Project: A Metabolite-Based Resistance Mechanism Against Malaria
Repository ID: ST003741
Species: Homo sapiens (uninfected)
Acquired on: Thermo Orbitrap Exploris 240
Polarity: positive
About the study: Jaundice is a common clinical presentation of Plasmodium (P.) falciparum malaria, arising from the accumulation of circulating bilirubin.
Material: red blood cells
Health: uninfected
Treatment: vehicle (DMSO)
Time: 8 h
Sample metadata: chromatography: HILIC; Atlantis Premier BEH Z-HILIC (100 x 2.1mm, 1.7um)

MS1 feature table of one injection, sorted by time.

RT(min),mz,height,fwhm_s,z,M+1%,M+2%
0.18,259.1226,6.4e4,41,-,-,-
0.20,393.3385,1.1e5,36,1,21,-
0.70,721.5058,2.0e5,5,-,-,-
0.72,663.4526,5.7e5,5,1,47,-
0.72,448.2900,4.5e5,5,-,-,-
0.72,628.1940,2.5e5,5,1,63,37
0.72,707.4900,2.4e5,5,-,-,-
0.72,702.2126,1.7e5,4,1,56,43
0.72,776.2314,8.0e4,4,1,76,-
0.72,736.5418,7.8e4,4,-,-,-
0.72,71.9402,7.5e4,4,-,-,-
0.72,685.4346,6.2e4,4,-,-,-
0.74,554.1752,4.2e5,5,1,41,25
0.74,425.2140,1.9e5,4,-,-,-
0.74,750.4060,1.5e5,8,1,56,44
0.74,463.1299,1.4e5,4,-,-,-
0.74,371.1007,1.3e5,6,-,-,-
0.74,480.1566,9.7e4,5,-,-,-
0.74,615.4539,6.9e4,5,-,-,-
0.74,637.4674,6.3e4,6,-,-,-
0.75,380.3366,4.1e5,6,1,24,-
0.75,438.3783,4.1e5,6,1,29,-
0.75,482.4045,3.1e5,6,1,43,-
0.75,333.2995,3.0e5,5,-,-,-
0.75,325.2006,2.5e5,6,-,-,-
0.75,408.3679,2.4e5,12,-,-,-
0.75,452.3942,2.1e5,12,-,-,-
0.75,600.4672,2.0e5,6,1,51,-
0.75,314.2685,1.9e5,6,-,-,-
0.75,267.1717,1.5e5,5,-,-,-
0.75,319.2839,1.3e5,6,-,-,-
0.75,378.3574,1.2e5,6,-,-,-
0.75,363.3100,1.2e5,6,-,-,-
0.75,722.5066,1.1e5,6,-,-,-
0.75,237.1119,1.1e5,6,-,-,-
0.75,568.3864,1.0e5,5,-,-,-
0.75,502.3474,9.5e4,7,-,-,-
0.75,688.5198,8.7e4,6,-,-,-
0.75,480.3342,8.7e4,5,-,-,-
0.75,546.8749,6.8e4,6,-,-,-
0.75,370.2587,6.6e4,7,-,-,-
0.75,495.3462,6.3e4,5,-,-,-
0.75,628.4982,5.8e4,5,-,-,-
0.75,354.3363,5.3e4,6,-,-,-
0.77,336.3104,4.5e5,6,1,21,-
0.77,485.2447,3.2e5,6,-,-,-
0.77,468.3887,3.2e5,6,1,43,-
0.77,556.4411,3.0e5,6,-,-,-
0.77,512.4147,3.0e5,6,1,45,-
0.77,514.3153,2.9e5,6,1,49,-
0.77,308.2792,2.2e5,6,-,-,-
0.77,526.4306,2.1e5,8,-,-,-
0.77,496.4204,1.8e5,7,-,-,-
0.77,480.1661,1.8e5,5,-,-,-
0.77,272.2581,1.7e5,6,-,-,-
0.77,570.4568,1.7e5,6,-,-,-
0.77,298.2737,1.7e5,6,-,-,-
0.77,644.4934,1.7e5,6,-,-,-
0.77,616.4618,1.6e5,6,-,-,-
0.77,614.4829,1.6e5,6,-,-,-
0.77,478.1666,1.3e5,4,-,-,-
0.77,433.1991,1.2e5,5,-,-,-
0.77,732.5457,1.2e5,6,-,-,-
0.77,540.4462,1.1e5,6,-,-,-
0.77,532.3837,1.0e5,4,-,-,-
0.77,584.4726,1.0e5,9,-,-,-
0.77,474.2840,1.0e5,6,-,-,-
0.77,377.3255,1.0e5,4,-,-,-
0.77,291.2527,9.8e4,6,-,-,-
0.77,484.3474,8.9e4,7,-,-,-
0.77,496.2435,8.7e4,5,-,-,-
0.77,115.0672,8.7e4,6,-,-,-
0.77,280.2632,8.3e4,8,-,-,-
0.77,498.2644,7.6e4,6,-,-,-
0.77,277.1052,7.5e4,6,-,-,-
0.77,484.2484,7.5e4,6,-,-,-
0.77,322.2946,7.5e4,4,-,-,-
0.77,466.4098,7.2e4,3,-,-,-
0.77,295.2263,6.9e4,4,-,-,-
0.77,674.5032,6.6e4,6,-,-,-
0.77,305.2683,6.3e4,6,-,-,-
0.77,366.3207,5.8e4,4,-,-,-
0.77,309.2056,5.4e4,6,-,-,-
0.78,397.2004,5.0e5,6,1,38,-
0.78,458.2529,3.8e5,5,-,-,-
0.78,135.0778,3.6e5,6,-,-,-
0.78,295.1173,3.6e5,6,1,24,-
0.78,502.2792,3.5e5,5,-,-,-
0.78,867.3704,3.2e5,4,-,-,-
0.78,479.1628,3.1e5,6,-,-,-
0.78,135.0801,3.1e5,6,-,-,-
0.78,277.2007,3.1e5,5,-,-,-
0.78,558.4205,2.8e5,6,-,-,-
0.78,171.1378,2.7e5,5,-,-,-
0.78,854.4273,2.2e5,5,1,49,-
0.78,108.0602,2.0e5,4,-,-,-
0.78,600.4247,1.7e5,4,-,-,-
0.78,476.2440,1.7e5,6,-,-,-
0.78,872.4378,1.7e5,4,-,-,-
0.78,440.2112,1.6e5,6,-,-,-
